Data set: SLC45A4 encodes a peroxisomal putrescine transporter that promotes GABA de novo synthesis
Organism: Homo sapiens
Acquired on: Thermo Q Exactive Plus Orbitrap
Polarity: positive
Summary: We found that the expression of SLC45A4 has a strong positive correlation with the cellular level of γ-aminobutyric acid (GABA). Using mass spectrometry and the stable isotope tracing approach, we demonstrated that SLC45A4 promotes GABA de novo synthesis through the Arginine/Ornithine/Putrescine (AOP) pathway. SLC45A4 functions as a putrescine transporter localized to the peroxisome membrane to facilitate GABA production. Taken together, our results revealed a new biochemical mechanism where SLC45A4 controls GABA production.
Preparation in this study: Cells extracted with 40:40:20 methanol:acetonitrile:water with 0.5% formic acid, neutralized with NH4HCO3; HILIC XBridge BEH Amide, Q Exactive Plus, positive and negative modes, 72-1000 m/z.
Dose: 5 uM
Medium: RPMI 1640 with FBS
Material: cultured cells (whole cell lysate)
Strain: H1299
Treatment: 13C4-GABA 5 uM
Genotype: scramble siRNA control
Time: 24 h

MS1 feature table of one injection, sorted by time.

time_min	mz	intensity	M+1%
4.02	142.976	3.3e4	-
4.02	325.019	3.3e4	-
4.02	215.157	3.3e4	-
4.03	184.045	2.4e5	-
4.03	225.029	1.4e5	-
4.03	112.979	4.8e4	-
4.03	168.025	3.7e4	-
4.03	206.991	2.7e5	16
4.03	339.017	2.0e5	-
4.03	206.027	1.4e5	-
4.03	323.039	1.2e5	20
4.03	340.996	7.0e4	-
4.03	232.169	5.2e4	-
4.03	379.993	4.2e4	-
4.03	240.002	4.2e4	-
4.04	184.003	2.6e5	-
4.04	255.980	1.1e5	-
4.04	208.075	3.5e4	-
4.05	200.033	6.1e4	-
4.05	154.005	1.1e5	-
4.05	97.992	4.6e4	-
4.06	168.052	4.0e4	-
4.06	295.158	3.6e4	-
4.07	299.970	8.5e4	-
4.07	297.006	6.4e4	-
4.09	455.979	3.2e4	-
4.10	302.196	3.9e4	-
4.13	110.060	4.4e4	-
4.16	338.967	1.3e5	-
4.16	238.937	5.1e4	-
4.17	88.051	6.0e4	-
4.17	329.243	5.5e4	-
4.17	196.118	3.3e4	-
4.19	322.989	4.6e4	-
4.23	166.667	1.4e5	-
4.23	121.124	5.5e4	-
4.25	271.096	1.2e5	-
4.25	230.070	5.1e4	-
4.25	384.207	4.9e4	-
4.26	167.169	3.9e4	-
4.27	293.078	1.1e5	-
4.27	313.835	7.1e4	-
4.27	244.092	1.5e5	-
4.27	112.051	9.8e4	-
4.29	337.104	6.7e4	-
4.29	255.118	6.6e4	-
4.30	116.107	7.8e4	-
4.30	410.040	4.1e4	-
4.30	236.074	3.8e4	-
4.31	334.054	4.5e4	-
4.33	383.203	2.3e5	-
4.33	394.063	3.2e4	-
4.35	129.102	1.2e5	-
4.37	320.341	6.6e4	-
4.37	420.970	3.4e4	-
4.39	401.206	3.6e4	-
4.40	322.185	2.4e5	16
4.40	313.333	1.4e5	-
4.41	419.274	1.3e5	24
4.41	238.165	3.6e4	-
4.41	365.135	5.9e4	-
4.44	299.109	5.1e4	-
4.45	261.109	1.8e5	-
4.45	128.953	6.4e4	-
4.45	183.078	3.4e4	-
4.47	284.185	2.3e5	-
4.47	252.180	4.9e4	-
4.48	234.133	1.4e5	-
4.48	292.284	4.9e4	-
4.48	191.164	4.6e4	-
4.48	160.133	3.7e4	-
4.48	249.206	3.5e4	-
4.48	182.138	3.2e4	-
4.49	248.965	5.1e4	-
4.49	115.118	1.1e5	-
4.49	324.216	7.4e4	-
4.49	101.060	6.0e4	-
4.49	114.128	6.0e4	-
4.49	437.345	4.7e4	-
4.49	142.122	3.4e4	-
4.50	159.659	1.6e5	18
4.50	125.986	7.2e4	-
4.50	180.159	3.3e4	-
4.51	90.092	1.4e5	-
4.51	207.989	7.0e4	-
4.51	89.079	6.8e4	-
4.51	151.035	3.3e4	-
4.51	166.962	3.2e4	-
4.51	217.107	1.8e5	-
4.51	102.128	1.5e5	-
4.51	285.188	3.9e4	-
4.52	191.127	5.4e4	-
4.52	306.080	4.5e4	-
4.53	167.013	2.3e5	-
4.53	284.098	1.6e5	-
4.53	142.086	3.2e4	-
4.53	152.056	4.2e4	-
4.55	195.011	6.9e4	-
4.55	135.003	4.4e4	-
4.55	252.015	1.3e5	-
4.55	398.988	5.5e4	-
4.55	210.989	4.3e4	-
4.55	94.071	3.7e4	-
4.55	277.014	3.5e4	-
4.55	91.053	3.3e4	-
4.56	328.001	7.2e4	-
4.56	236.038	6.8e4	-
4.56	329.980	3.9e4	-
4.57	292.991	8.2e4	-
4.57	383.010	4.5e4	-
4.57	285.990	4.3e4	-
4.58	149.013	5.6e4	-
4.59	262.164	4.6e4	-
4.60	436.341	1.5e5	-
4.60	368.977	9.1e4	-
4.60	245.095	5.3e4	-
4.61	353.000	5.9e4	-
4.61	181.133	3.3e4	-
4.65	179.163	4.0e4	-
4.65	560.191	3.2e4	-
4.68	388.211	2.7e5	-
4.68	211.039	4.3e4	-
4.68	416.373	9.5e4	-
4.68	571.931	3.3e4	-
4.70	432.387	5.8e4	-
4.70	389.214	7.4e4	-
4.70	408.285	4.2e4	-
4.70	464.373	3.4e4	-
4.73	271.096	1.5e5	-
4.73	255.118	7.7e4	-
4.73	230.070	6.4e4	-
4.73	203.223	5.9e4	-
4.73	236.074	4.5e4	-
4.73	342.169	3.5e4	-
4.73	369.064	3.2e4	-
4.73	293.078	1.0e5	-
4.73	334.054	3.7e4	-
4.76	410.040	3.7e4	-
4.78	229.068	3.3e4	-
4.80	265.176	4.0e4	-
4.80	309.282	3.2e4	-
4.81	299.091	4.8e4	-
4.82	431.383	2.1e5	-
4.82	242.099	1.2e5	-
4.84	273.253	6.9e4	-
4.85	166.122	1.4e5	-
4.85	554.904	6.1e4	-
4.86	158.117	4.8e4	-
4.88	80.050	4.0e4	-
4.88	254.159	3.9e4	-
4.89	256.964	3.7e4	-
4.89	112.979	3.5e4	-
4.89	185.080	3.4e4	-
4.92	165.125	5.7e4	-
4.92	448.289	3.2e4	-
4.93	164.119	3.2e4	-
4.94	203.091	5.6e4	-
4.94	218.154	3.6e4	-
4.94	244.263	3.2e4	-
4.94	196.154	2.3e5	9
4.94	207.993	3.7e4	-
4.94	280.175	3.5e4	-
4.95	243.083	3.6e4	-
4.95	153.077	3.2e4	-
4.96	218.138	2.1e5	12
4.97	126.022	3.3e4	-
4.98	104.053	5.8e4	-
4.98	206.138	3.6e4	-
4.98	232.048	3.2e4	-
4.98	102.037	6.5e4	-
4.99	151.061	7.9e4	-
5.00	152.054	6.3e4	-
5.00	297.103	3.4e4	-
5.00	201.052	3.9e4	-
5.02	157.049	6.0e4	-
5.02	148.042	5.6e4	-
5.02	125.076	3.3e4	-
5.02	133.032	1.6e5	-
5.02	256.076	8.7e4	-
5.02	278.058	4.8e4	-
5.03	141.082	2.9e5	-
5.03	112.103	1.5e5	-
5.03	225.029	1.4e5	-
5.03	128.098	3.2e4	-
5.04	110.088	1.9e5	-
5.04	182.117	6.1e4	-
5.04	248.026	5.0e4	-
5.04	168.025	4.1e4	-
5.05	256.154	6.7e4	-
5.05	333.152	5.1e4	-
5.05	156.093	1.3e5	-
5.05	240.098	5.8e4	-
5.05	368.264	4.3e4	-
5.06	157.102	2.6e5	-
5.06	262.080	3.4e4	-
5.09	164.078	7.7e4	-
5.12	259.154	6.8e4	-
5.12	278.108	4.1e4	-
5.14	172.037	4.2e4	-
5.14	352.305	3.9e4	-
5.15	112.157	2.5e5	-
5.15	240.130	8.3e4	-
5.15	267.171	3.6e4	-
5.15	336.310	5.7e4	-
5.15	294.004	4.5e4	-
5.15	367.237	3.6e4	-
5.15	98.985	3.3e4	-
5.16	155.010	1.7e5	-
5.16	275.010	6.2e4	-
5.16	198.974	7.5e4	-
5.16	286.248	3.9e4	-
5.17	176.992	4.2e4	-
5.18	444.379	1.4e5	-
5.18	139.050	7.0e4	-
5.19	419.274	2.8e5	21
5.20	380.253	4.7e4	-
5.20	324.274	4.4e4	-
5.20	199.169	3.9e4	-
5.20	266.196	3.3e4	-
5.20	270.279	3.2e4	-
5.22	224.979	1.0e5	-
5.22	238.943	6.1e4	-
5.23	265.955	5.6e4	-
5.23	251.046	4.3e4	-
5.23	107.967	8.7e4	-
5.24	176.139	1.7e5	-
5.24	296.242	5.6e4	-
5.24	445.383	4.5e4	-
5.24	267.195	3.3e4	-
5.25	115.075	3.6e4	-
5.26	208.169	5.4e4	-
5.26	279.969	3.8e4	-
5.26	274.273	3.2e4	-
5.26	200.200	1.8e5	14
5.26	162.907	7.9e4	-
5.26	268.211	4.4e4	-
5.26	249.169	3.4e4	-
5.27	238.201	2.1e5	-
5.27	219.174	8.8e4	-
5.27	135.101	6.3e4	-
5.28	230.247	8.5e4	-
5.28	194.146	5.6e4	-
5.28	237.196	3.2e4	-
5.29	215.125	9.3e4	-
5.29	122.096	3.9e4	-
5.30	193.002	6.6e4	-
5.30	167.106	4.1e4	-
5.30	237.169	3.4e4	-
5.30	184.133	3.3e4	-
5.30	157.083	4.9e4	-
5.31	179.128	3.9e4	-
5.31	144.174	3.5e4	-
5.31	156.138	1.6e5	-
5.31	156.102	5.6e4	-
5.31	449.336	3.3e4	-
5.33	162.076	9.9e4	-
5.33	172.097	5.2e4	-
5.33	169.133	4.1e4	-
5.33	344.227	5.0e4	-
5.35	170.117	5.6e4	-
5.35	302.243	5.2e4	-
5.37	166.107	1.0e5	-
5.37	401.206	7.6e4	-
5.37	279.919	7.0e4	-
5.37	335.180	3.7e4	-
5.39	196.126	7.4e4	-
5.39	388.253	4.2e4	-
5.39	115.168	3.9e4	-
5.39	120.056	3.3e4	-
5.40	114.161	6.3e4	-
5.40	273.167	5.4e4	-
5.40	157.170	5.3e4	-
5.40	148.114	5.2e4	-
5.40	133.086	3.9e4	-
5.40	186.112	3.8e4	-
5.40	101.079	3.6e4	-
5.41	119.126	3.7e4	-
5.42	262.981	2.6e5	-
5.42	240.180	2.0e5	-
5.42	123.044	4.3e4	-
5.42	302.030	6.4e4	-
5.42	325.143	3.8e4	-
5.43	422.289	3.5e4	-
5.44	115.087	7.2e4	-
5.44	89.060	6.1e4	-
5.45	309.137	1.6e5	19
5.45	136.075	1.5e5	-
5.45	88.087	4.1e4	-
5.45	183.084	1.7e5	-
5.45	224.128	3.7e4	-
5.45	188.074	3.2e4	-
5.47	168.123	3.0e5	-
5.47	280.049	1.4e5	-
5.48	90.092	1.5e5	-
5.48	173.078	1.3e5	-
5.48	282.119	3.6e4	-
5.48	188.091	3.3e4	-
5.49	148.039	5.8e4	-
5.49	91.055	3.2e4	-
5.50	101.071	1.1e5	-
5.50	125.071	7.3e4	-
5.51	152.100	5.0e4	-
5.52	247.003	1.0e5	-
5.53	223.041	3.9e4	-
5.53	296.956	3.2e4	-
5.54	322.989	1.2e5	-
5.54	198.989	1.0e5	-
5.54	237.978	3.4e4	-
5.55	420.970	6.7e4	-
5.55	404.992	4.9e4	-
5.55	322.005	4.3e4	-
5.56	255.980	1.6e5	-
5.56	297.006	9.6e4	-
5.56	177.007	9.3e4	-
5.56	364.016	8.4e4	-
5.56	178.122	7.8e4	-
5.56	213.969	4.7e4	-
5.56	414.953	4.0e4	-
5.56	283.992	3.4e4	-
5.56	283.026	3.3e4	-
5.56	398.975	3.3e4	-
5.56	265.176	6.8e4	-
5.56	239.977	3.5e4	-
5.56	214.953	3.5e4	-
5.57	339.017	2.7e5	10
5.57	199.039	2.5e5	-
5.57	339.970	3.9e4	-
5.57	242.052	1.8e5	-
5.57	154.005	1.3e5	-
5.57	283.007	4.8e4	-
5.57	101.116	4.1e4	-
5.58	139.018	8.1e4	-
5.58	455.979	6.1e4	-
5.58	307.062	6.0e4	-
5.58	342.975	3.9e4	-
5.58	326.998	3.5e4	-
5.59	338.967	2.5e5	-
5.59	206.027	2.5e5	-
5.59	104.992	1.9e5	-
5.59	282.013	1.8e5	-
5.59	379.993	8.6e4	-
5.59	480.978	5.8e4	-
5.59	280.979	4.1e4	-
5.59	208.024	3.8e4	-
5.59	397.991	3.5e4	-
5.59	284.010	3.4e4	-
5.59	149.013	3.3e4	-
5.59	281.029	1.9e5	15
5.59	202.056	1.7e5	-
5.59	116.986	5.1e4	-
5.59	300.023	4.1e4	-
5.60	239.018	1.5e5	-
5.60	182.026	1.4e5	-
5.60	256.964	9.9e4	-
5.60	440.002	7.3e4	-
5.60	496.956	5.9e4	-
5.60	358.011	5.1e4	-
5.60	120.102	4.3e4	-
5.60	146.980	1.4e5	-
5.60	183.024	1.2e5	-
5.60	340.996	1.0e5	-
5.60	204.015	9.5e4	-
5.60	298.994	6.3e4	-
5.60	315.963	4.5e4	-
5.60	254.996	4.0e4	-
5.60	266.955	3.8e4	-
5.61	323.039	2.4e5	17
5.61	299.970	1.5e5	-
5.62	223.058	8.8e4	-
5.62	137.071	7.9e4	-
5.62	301.949	4.3e4	-
5.62	265.051	4.2e4	-
5.62	201.996	3.5e4	-
5.62	280.953	1.2e5	-
5.63	203.995	8.8e4	-
5.63	282.932	6.4e4	-
5.63	97.992	5.9e4	-
5.63	143.035	3.7e4	-
5.64	162.128	5.8e4	-
5.64	164.138	3.3e4	-
5.66	96.045	5.7e4	-
5.66	257.080	4.1e4	-
5.66	229.154	3.5e4	-
5.68	273.253	3.2e4	-
5.69	72.081	1.6e5	-
5.69	134.117	1.2e5	-
5.69	127.019	3.8e4	-
5.71	403.960	4.5e4	-
5.71	143.081	3.9e4	-
5.71	169.985	1.3e5	-
5.72	143.048	2.5e5	-
5.72	241.154	1.3e5	-
5.72	327.974	3.4e4	-
5.72	310.965	6.8e4	-
5.72	164.128	4.5e4	-
5.72	228.097	4.5e4	-
5.72	367.012	4.2e4	-
5.72	144.102	3.2e4	-
5.73	230.044	2.0e5	14
5.73	127.021	5.6e4	-
